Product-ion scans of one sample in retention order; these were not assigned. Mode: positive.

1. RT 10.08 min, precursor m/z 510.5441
147.086 6
173.054 6
181.198 6
184.976 6
231.753 5
234.025 6
254.280 15
258.270 8
282.302 13
395.227 5
473.970 5
492.547 11
493.531 8
510.541 100

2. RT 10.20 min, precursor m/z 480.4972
100.038 10
142.149 10
144.056 9
158.004 11
170.001 9
173.989 8
198.038 18
254.273 17
256.254 23
394.254 10
396.998 8
468.522 10
473.407 9
480.497 100

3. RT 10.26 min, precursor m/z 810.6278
155.023 5
218.811 5
249.061 6
305.115 11
360.756 6
361.179 100
362.185 20
406.251 7
417.240 49
418.242 11
471.793 7
473.305 88
474.304 31
475.313 6

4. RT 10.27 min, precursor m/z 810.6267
146.120 6
305.122 14
325.199 6
360.309 12
361.182 63
362.180 20
399.428 6
417.241 27
418.245 18
419.247 8
471.445 6
473.303 100
474.306 36
475.314 12

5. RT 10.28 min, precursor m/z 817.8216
154.110 3
319.308 3
343.250 5
413.266 3
474.293 3
477.938 3
479.216 4
480.108 4
480.234 4
480.498 100
481.501 45
482.509 20
483.518 4
501.950 3

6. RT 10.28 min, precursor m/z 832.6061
158.956 6
160.914 5
271.157 6
360.311 21
361.302 6
490.260 6
494.549 15
495.283 100
495.466 5
495.538 12
496.290 43
496.528 8
497.296 10
762.456 7

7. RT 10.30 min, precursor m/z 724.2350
333.023 5
415.085 5
416.087 4
627.152 6
667.181 8
668.180 5
669.186 11
683.212 100
684.213 31
685.210 47
685.408 13
686.210 21
687.216 3
724.239 31

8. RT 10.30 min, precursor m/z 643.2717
231.045 12
236.039 13
286.931 8
293.035 9
298.123 14
303.140 8
305.134 9
305.158 8
307.159 10
311.293 10
588.197 10
639.609 9
640.036 12
643.268 100

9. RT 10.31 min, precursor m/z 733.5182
195.085 10
200.950 8
247.873 9
248.796 9
265.144 9
307.166 9
342.187 8
352.304 8
377.228 14
421.199 9
549.212 9
595.411 9
731.210 9
733.517 100

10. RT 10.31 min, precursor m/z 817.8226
158.957 3
282.030 3
311.911 3
351.199 3
360.306 3
387.271 3
478.225 3
480.498 100
481.500 30
481.570 3
482.509 25
483.510 11
484.267 3
621.280 2

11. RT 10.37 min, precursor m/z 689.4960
222.902 10
292.156 10
348.296 11
350.137 10
360.289 10
367.313 11
461.659 11
526.463 10
551.471 13
685.424 34
686.413 25
686.572 12
687.413 31
689.488 100

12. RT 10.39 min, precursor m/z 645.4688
128.949 7
182.946 7
193.064 7
206.881 8
274.266 8
293.270 7
345.331 7
476.334 9
479.855 9
493.797 7
642.415 8
643.241 7
643.329 8
645.472 100

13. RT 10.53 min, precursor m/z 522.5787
114.938 9
201.970 8
221.922 8
278.900 8
282.300 15
322.341 8
389.856 7
418.142 8
438.764 8
479.005 8
480.491 11
482.207 7
519.522 10
522.574 100

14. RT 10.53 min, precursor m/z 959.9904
84.882 12
203.089 8
226.944 13
259.112 11
480.497 100
481.501 41
482.511 78
483.517 27
495.550 9
576.493 10
829.696 9
856.620 9
873.490 11
959.993 12

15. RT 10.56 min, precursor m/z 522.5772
189.081 8
213.006 7
249.138 8
270.258 7
285.030 9
296.311 8
317.887 9
372.934 7
389.181 8
423.900 7
466.551 8
480.217 7
519.055 9
522.575 100

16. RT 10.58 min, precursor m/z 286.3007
66.025 6
98.097 6
134.145 5
172.991 6
175.052 5
189.818 5
202.077 5
216.902 6
245.202 5
251.190 5
268.296 5
269.305 6
284.285 69
286.301 100

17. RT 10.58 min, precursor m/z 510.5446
227.225 10
229.119 8
254.272 24
266.260 8
268.290 8
283.301 8
300.885 8
350.662 9
395.199 9
471.002 9
492.535 22
494.544 9
508.570 25
510.546 100

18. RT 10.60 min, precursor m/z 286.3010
111.108 5
174.952 4
175.046 5
186.047 5
188.067 5
210.923 5
235.901 5
257.031 5
258.139 5
268.285 4
271.295 5
284.284 67
284.344 5
286.300 100

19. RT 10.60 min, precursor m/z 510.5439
226.940 5
254.280 8
255.292 5
258.272 5
259.276 5
282.311 6
283.310 7
296.321 5
351.236 5
445.783 5
493.537 10
508.524 8
508.570 6
510.545 100

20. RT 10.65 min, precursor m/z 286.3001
149.016 4
150.927 4
158.179 4
186.055 4
189.023 5
205.107 4
216.919 4
221.756 4
240.759 5
265.994 4
268.295 4
269.295 4
284.284 21
286.301 100

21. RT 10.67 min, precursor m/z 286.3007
107.965 6
113.059 7
135.990 5
179.138 6
202.967 6
220.930 6
222.759 6
225.043 7
248.190 6
261.888 6
268.285 10
284.283 20
284.321 11
286.301 100

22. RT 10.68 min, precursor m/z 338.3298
53.962 8
120.990 8
133.098 8
135.112 7
177.162 7
178.072 7
235.232 8
240.221 7
254.238 11
282.274 8
300.871 8
321.304 23
336.239 12
338.331 100

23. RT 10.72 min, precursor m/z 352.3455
107.081 19
111.114 9
135.115 15
149.130 18
181.144 10
240.220 9
291.099 10
292.306 9
317.307 17
335.268 9
335.323 27
337.318 9
349.065 9
352.346 100

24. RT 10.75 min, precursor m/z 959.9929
226.949 6
349.686 5
467.536 5
480.317 6
480.497 100
481.506 19
482.513 18
684.789 5
762.477 8
765.580 5
814.182 6
875.245 5
904.704 6
907.250 6

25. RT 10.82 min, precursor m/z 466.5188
160.112 2
240.255 3
242.273 10
243.267 2
254.274 3
258.272 2
292.007 2
330.902 2
377.232 2
415.173 2
429.285 2
464.316 3
464.477 2
466.519 100

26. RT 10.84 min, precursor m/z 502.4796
93.063 7
142.935 6
199.160 7
214.068 6
240.913 9
266.283 6
281.793 9
322.861 9
339.109 7
405.317 8
443.194 8
470.143 7
499.344 12
502.476 100

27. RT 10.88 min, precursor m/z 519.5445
112.081 59
192.136 63
216.020 60
233.988 65
242.271 66
268.287 69
270.311 74
296.277 63
357.264 60
484.246 76
503.320 82
516.483 59
517.494 62
519.544 100

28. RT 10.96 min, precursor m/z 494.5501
214.146 1
221.928 1
223.904 1
226.947 2
242.277 3
243.280 1
255.136 1
270.307 3
271.304 1
282.291 1
401.085 1
434.928 1
451.305 2
494.548 100

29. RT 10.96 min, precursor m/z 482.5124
141.935 5
226.253 5
228.226 8
228.249 6
254.279 12
256.251 13
258.266 9
286.301 5
421.789 5
441.280 10
464.521 7
474.776 5
480.501 100
482.512 85

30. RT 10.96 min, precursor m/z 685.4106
184.884 8
258.270 9
265.109 8
295.089 8
296.078 8
378.888 8
446.863 8
484.391 8
498.274 8
617.497 8
618.331 8
625.936 10
683.451 9
685.415 100

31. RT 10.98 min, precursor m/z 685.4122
142.999 9
149.043 9
158.958 10
225.034 10
225.282 12
242.916 9
399.297 10
426.330 11
445.325 11
455.806 9
546.497 10
615.375 10
617.514 10
685.413 100

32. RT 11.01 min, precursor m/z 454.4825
144.137 4
202.207 5
226.246 17
227.248 10
228.224 8
230.240 7
254.275 23
256.254 5
268.300 3
339.035 4
436.475 11
437.479 8
452.466 53
454.484 100

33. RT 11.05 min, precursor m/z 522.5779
226.948 4
232.894 5
258.261 5
268.296 6
270.307 10
281.282 5
286.287 5
458.832 7
519.318 9
519.523 5
519.822 5
520.500 5
520.557 6
522.579 100

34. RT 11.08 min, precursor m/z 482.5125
254.276 23
255.276 7
256.255 17
258.270 8
282.305 7
284.287 5
286.296 6
398.792 5
441.277 6
443.148 5
464.505 8
465.512 6
480.497 37
482.512 100

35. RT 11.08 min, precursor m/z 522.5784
202.080 7
266.277 7
296.301 8
298.342 8
303.986 7
338.991 7
390.112 8
519.334 9
519.386 6
519.550 9
520.484 7
520.559 15
520.807 7
522.578 100

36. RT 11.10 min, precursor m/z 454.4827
102.089 3
198.213 3
226.244 11
228.224 15
229.228 5
230.238 4
254.275 12
256.252 7
258.266 5
312.319 4
436.472 7
437.486 4
452.468 100
454.482 84

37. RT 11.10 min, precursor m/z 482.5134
92.060 5
162.940 5
181.917 5
216.916 5
218.920 5
229.224 8
254.276 11
255.280 6
256.266 6
258.270 6
355.014 5
410.103 5
480.517 32
482.512 100

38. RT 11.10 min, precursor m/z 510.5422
60.934 5
143.188 5
174.978 6
206.058 5
254.276 11
255.284 7
282.305 5
283.248 5
284.282 5
441.275 6
492.546 6
494.552 7
508.526 47
510.542 100

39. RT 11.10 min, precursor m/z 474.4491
268.995 9
272.956 9
274.913 7
303.095 8
320.992 7
349.229 7
370.808 7
394.286 7
428.313 8
453.514 7
465.829 10
471.313 10
472.294 9
474.445 100

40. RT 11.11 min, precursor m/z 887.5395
264.879 7
269.054 7
299.241 13
433.315 7
575.284 7
618.920 8
645.326 21
646.334 11
652.884 7
740.182 9
748.669 8
770.191 8
835.859 8
887.538 100

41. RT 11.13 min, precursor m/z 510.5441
188.094 5
240.262 14
254.276 16
256.255 7
258.270 6
282.301 7
284.282 6
285.287 6
286.287 5
464.498 5
472.835 5
492.534 11
508.528 65
510.544 100

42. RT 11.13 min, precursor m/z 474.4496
152.877 8
165.094 8
171.140 8
249.069 8
263.116 8
271.961 8
364.785 9
412.298 10
469.668 10
470.479 8
471.304 10
472.229 8
472.489 9
474.447 100

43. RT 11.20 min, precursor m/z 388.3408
240.898 4
249.914 6
296.311 6
318.735 5
332.025 4
339.871 5
347.338 5
349.255 6
350.170 4
386.156 4
386.234 5
386.347 5
386.382 6
388.344 100

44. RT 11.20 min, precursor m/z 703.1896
109.098 7
153.123 7
156.146 7
226.940 10
275.263 6
331.326 7
340.345 100
341.349 30
362.329 53
363.318 11
366.363 68
367.363 21
430.914 8
703.189 29

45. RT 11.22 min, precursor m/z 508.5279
144.053 5
254.274 11
255.277 6
256.256 12
258.274 6
282.310 8
284.282 8
285.281 5
308.203 4
427.843 5
492.537 7
494.540 5
505.425 4
508.529 100

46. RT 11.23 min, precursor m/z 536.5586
246.906 5
255.257 5
257.264 5
282.294 5
284.284 11
285.294 8
286.311 5
339.761 7
354.359 5
429.318 6
512.118 5
533.418 5
534.538 7
536.558 100

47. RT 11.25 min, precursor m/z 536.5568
123.109 6
144.131 6
209.077 6
213.247 6
282.314 6
284.284 18
356.346 7
504.553 6
526.125 6
533.801 6
533.833 8
534.319 6
534.533 10
536.557 100

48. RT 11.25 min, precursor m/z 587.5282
59.085 8
221.063 6
225.100 6
226.092 6
359.260 8
384.944 8
471.555 6
521.788 6
566.828 7
584.352 6
585.335 12
585.423 8
585.472 6
587.529 100

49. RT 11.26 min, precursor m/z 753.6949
333.048 4
335.384 3
379.838 4
388.211 3
388.341 100
389.346 27
390.354 8
617.487 4
709.354 27
710.354 10
711.357 26
712.365 4
713.375 6
750.443 3

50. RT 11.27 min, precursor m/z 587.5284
122.056 5
158.955 5
218.134 5
219.135 7
354.995 7
359.207 6
364.808 5
448.885 6
505.720 5
566.544 5
585.054 6
585.362 6
585.456 7
587.528 100

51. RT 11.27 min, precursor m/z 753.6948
296.836 3
352.883 3
388.342 100
389.347 37
390.351 5
394.290 4
617.486 6
617.547 5
695.322 4
709.361 35
710.368 19
711.350 28
712.358 16
751.500 3

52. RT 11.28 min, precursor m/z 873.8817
191.117 4
234.241 5
252.096 4
301.251 4
504.463 4
508.528 100
509.531 46
510.540 16
511.538 7
533.253 5
536.550 6
537.563 4
593.259 5
594.258 7

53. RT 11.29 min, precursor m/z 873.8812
208.881 8
216.915 7
278.884 7
339.186 7
458.909 6
478.082 6
508.529 100
509.535 28
510.544 18
511.540 12
521.116 7
536.540 9
563.431 7
593.248 7

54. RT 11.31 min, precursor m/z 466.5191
100.072 2
158.960 2
242.275 3
254.275 1
270.306 2
271.321 1
314.761 2
320.062 1
357.173 2
399.205 1
422.717 2
449.134 1
456.452 1
466.520 100

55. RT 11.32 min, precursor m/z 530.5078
208.991 10
249.163 9
254.777 9
307.302 7
379.144 7
383.247 7
401.918 7
423.708 8
472.255 8
483.305 10
483.384 8
527.341 14
528.539 26
530.508 100

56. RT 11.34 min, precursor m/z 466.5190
112.113 1
144.068 1
212.228 2
214.242 1
216.913 2
221.110 1
222.860 1
242.275 8
254.275 1
325.360 1
333.019 1
423.876 1
464.558 1
466.520 100

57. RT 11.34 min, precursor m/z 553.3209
240.256 9
268.294 8
323.668 9
441.204 16
442.212 10
453.557 8
492.559 14
497.261 100
498.263 37
499.259 16
508.521 13
550.526 11
550.612 32
551.608 17

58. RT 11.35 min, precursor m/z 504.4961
158.971 24
171.077 25
256.252 95
284.282 41
320.854 29
392.135 23
440.333 31
485.543 24
492.899 24
498.580 29
501.294 24
501.322 29
501.816 24
504.492 100

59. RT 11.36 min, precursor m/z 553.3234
216.915 12
254.272 12
298.343 8
352.878 7
385.144 9
441.207 20
454.483 15
497.260 100
497.492 7
498.266 46
508.527 8
550.604 35
551.339 11
551.604 13

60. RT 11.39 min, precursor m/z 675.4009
146.116 15
147.077 7
216.916 7
226.940 10
239.073 8
265.939 8
268.963 8
506.370 7
514.996 7
565.507 7
637.335 8
663.446 10
673.075 8
675.400 100

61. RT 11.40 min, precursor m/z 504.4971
76.072 19
120.987 18
177.157 17
256.254 85
284.288 45
289.130 18
307.062 20
388.341 18
390.006 20
418.435 18
435.460 22
452.519 17
502.479 32
504.495 100

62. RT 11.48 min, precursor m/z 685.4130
118.120 6
122.082 7
192.064 8
216.915 6
344.795 6
447.878 6
480.845 7
483.489 6
548.797 6
617.498 37
618.496 9
640.498 6
683.623 6
685.409 100

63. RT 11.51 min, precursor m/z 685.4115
67.978 9
151.066 7
183.070 9
216.907 14
226.942 9
283.261 7
477.977 7
615.476 11
617.495 22
617.574 8
618.504 9
683.446 8
683.534 10
685.418 100

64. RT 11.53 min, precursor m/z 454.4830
226.246 8
228.256 8
230.239 4
254.277 16
258.268 13
263.326 4
289.123 4
295.318 5
310.332 5
410.881 5
436.473 5
437.476 6
452.499 22
454.484 100

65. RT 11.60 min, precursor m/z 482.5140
183.116 2
199.800 2
254.276 16
255.279 4
257.015 1
258.268 4
259.279 2
282.306 3
286.297 1
310.335 2
464.501 4
465.503 4
480.533 16
482.515 100

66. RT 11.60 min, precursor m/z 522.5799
188.048 8
256.948 7
266.195 8
270.306 9
272.315 9
312.319 9
327.190 8
337.381 8
385.980 10
413.969 10
422.418 8
519.330 11
519.530 10
522.582 100

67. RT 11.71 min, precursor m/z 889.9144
172.162 8
226.950 16
378.327 8
382.391 100
383.318 7
383.394 41
384.405 15
408.863 8
508.536 8
522.848 7
554.393 9
559.230 8
689.474 7
845.849 8

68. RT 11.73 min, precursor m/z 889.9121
158.151 13
158.963 7
275.263 6
362.922 7
382.389 100
383.390 27
492.237 6
534.103 7
537.566 6
600.736 7
818.174 6
843.593 6
845.693 7
886.058 7

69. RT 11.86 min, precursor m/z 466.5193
120.847 1
132.165 1
230.905 1
240.256 2
242.275 8
243.283 2
244.249 1
313.100 1
344.806 1
390.678 1
448.198 1
451.510 1
460.223 1
466.520 100

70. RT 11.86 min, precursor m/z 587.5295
48.964 9
125.892 11
165.099 9
178.939 10
226.947 11
247.164 10
249.902 9
263.000 8
300.147 8
375.360 11
518.315 11
584.354 12
585.437 9
587.530 100

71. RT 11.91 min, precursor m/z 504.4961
169.864 27
172.063 23
243.932 30
256.254 24
256.320 24
284.289 98
326.343 26
371.030 27
464.966 22
499.167 27
501.314 68
501.365 27
502.461 22
504.494 100

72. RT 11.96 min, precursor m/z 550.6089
134.032 9
154.130 9
226.937 8
254.272 9
262.984 8
296.332 9
298.305 8
310.298 13
349.013 8
362.921 8
492.546 17
547.541 18
547.572 8
550.611 100

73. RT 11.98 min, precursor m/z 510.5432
209.979 6
254.279 7
255.290 5
256.253 22
258.265 12
260.897 5
282.305 6
284.285 9
366.421 5
409.414 6
443.198 5
508.432 8
508.529 100
510.544 92

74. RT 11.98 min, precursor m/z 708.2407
226.942 18
315.040 16
430.889 16
433.107 15
651.186 44
652.195 27
653.177 17
654.193 17
667.215 100
668.226 35
669.209 77
670.198 16
671.202 22
708.242 65

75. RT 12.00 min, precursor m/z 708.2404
315.048 12
317.028 9
433.110 12
651.185 32
652.184 11
653.184 17
654.192 7
667.214 100
667.715 8
668.221 38
669.213 46
670.209 18
671.194 12
708.242 50

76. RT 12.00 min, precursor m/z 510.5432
240.259 6
254.273 7
256.256 9
270.309 5
282.308 9
283.306 8
284.284 13
306.891 5
354.377 6
459.736 5
492.536 7
493.528 6
508.529 97
510.543 100

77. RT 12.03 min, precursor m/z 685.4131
158.955 10
243.948 10
330.931 8
352.894 9
420.895 9
437.002 9
447.901 8
593.494 9
617.489 35
618.484 15
619.495 13
643.268 17
644.272 11
685.412 100

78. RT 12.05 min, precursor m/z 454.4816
103.010 7
189.097 9
227.247 9
230.250 9
240.262 7
254.281 11
269.305 7
282.303 11
377.321 9
437.485 7
447.794 12
452.506 49
452.794 8
454.486 100

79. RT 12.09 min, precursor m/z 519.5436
185.076 41
195.066 40
201.142 44
226.946 54
275.045 36
311.781 41
386.852 46
449.408 38
470.328 37
475.887 37
482.526 38
516.337 40
517.354 55
517.502 100

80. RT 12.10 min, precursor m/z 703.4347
111.089 7
156.837 8
158.957 23
226.943 31
249.902 8
297.168 8
345.127 8
362.913 13
390.914 7
430.898 10
467.523 8
495.279 8
634.836 8
703.429 100

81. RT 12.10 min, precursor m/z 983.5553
146.903 9
226.939 15
294.932 11
329.231 9
363.023 9
412.804 9
436.865 9
546.790 10
570.877 10
675.364 9
915.572 100
916.415 9
916.576 46
918.523 11

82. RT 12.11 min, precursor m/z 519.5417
160.959 37
177.120 29
195.066 36
221.143 31
235.138 36
268.285 31
299.826 36
311.921 30
314.895 31
404.940 34
455.959 30
516.338 30
517.479 31
519.538 100

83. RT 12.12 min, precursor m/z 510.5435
254.273 22
255.276 16
256.256 16
258.270 28
282.307 15
283.303 12
284.283 14
286.301 17
287.303 10
492.532 19
493.532 11
508.391 12
508.526 85
510.541 100

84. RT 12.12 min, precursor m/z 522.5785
269.292 6
270.301 6
271.321 8
272.095 5
277.155 6
282.297 6
313.174 5
385.175 6
389.452 6
395.207 6
487.198 5
519.538 10
520.541 12
522.579 100

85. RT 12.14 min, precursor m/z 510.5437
226.943 5
242.271 6
254.273 10
255.278 7
256.263 11
281.145 5
282.302 11
313.149 6
329.235 5
413.247 5
451.258 6
506.172 5
508.537 43
510.542 100

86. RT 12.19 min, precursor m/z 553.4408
226.948 27
240.262 16
266.280 11
298.336 16
299.885 11
464.494 21
492.535 16
518.301 14
530.315 12
535.553 14
550.610 67
551.349 16
551.603 47
553.439 100

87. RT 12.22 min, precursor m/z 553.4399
129.980 11
149.024 11
266.286 11
270.253 11
298.337 24
352.890 16
362.921 14
492.548 17
534.531 12
550.607 46
551.333 18
551.535 12
551.616 35
553.444 100

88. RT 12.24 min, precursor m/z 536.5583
270.304 3
282.309 2
284.286 22
285.292 7
340.336 2
341.344 2
354.357 2
372.696 2
374.342 2
533.164 2
533.508 2
533.542 2
534.338 2
536.556 100

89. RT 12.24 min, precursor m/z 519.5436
100.978 56
157.084 56
263.061 62
268.291 100
276.145 57
285.924 59
352.132 61
418.220 58
463.495 72
489.291 64
517.346 80
517.441 58
517.524 58
519.546 73

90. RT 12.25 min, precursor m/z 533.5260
158.959 32
192.956 18
226.940 35
228.111 18
281.255 24
284.285 100
285.298 22
360.124 21
389.083 31
400.877 21
510.408 18
530.343 28
531.319 23
531.374 30

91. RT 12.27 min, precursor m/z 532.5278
50.014 19
158.960 20
193.117 22
216.916 20
226.941 32
268.320 18
284.286 100
304.132 22
318.675 19
419.348 21
458.363 21
530.355 33
530.510 41
532.528 82

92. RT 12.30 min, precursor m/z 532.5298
107.961 23
158.059 21
200.195 22
205.082 24
216.922 23
278.977 21
284.284 63
312.308 21
491.398 21
529.536 35
530.391 27
530.496 26
530.558 26
532.526 100

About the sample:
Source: Staphylococcus aureus
Acquired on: maXis
Study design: Ethyl acetate extracts of a Pseudomonas aeruginosa cystic fibrosis isolate and Staphylococcus aureus JE2 or its agrC mutant were compared in monoculture and in pairwise interaction. The design asks how co-culture and the S. aureus agr system change the secreted metabolome.
Preparation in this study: Ethyl acetate extraction of cultures; LC-MS on a maXis qTOF instrument.
Sample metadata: genotype: wild type (S. aureus JE2); extract: ethyl acetate; treatment: monoculture
Title: Extractions of P. aeruginosa CF and S. aureus JE2 interactions
Accession: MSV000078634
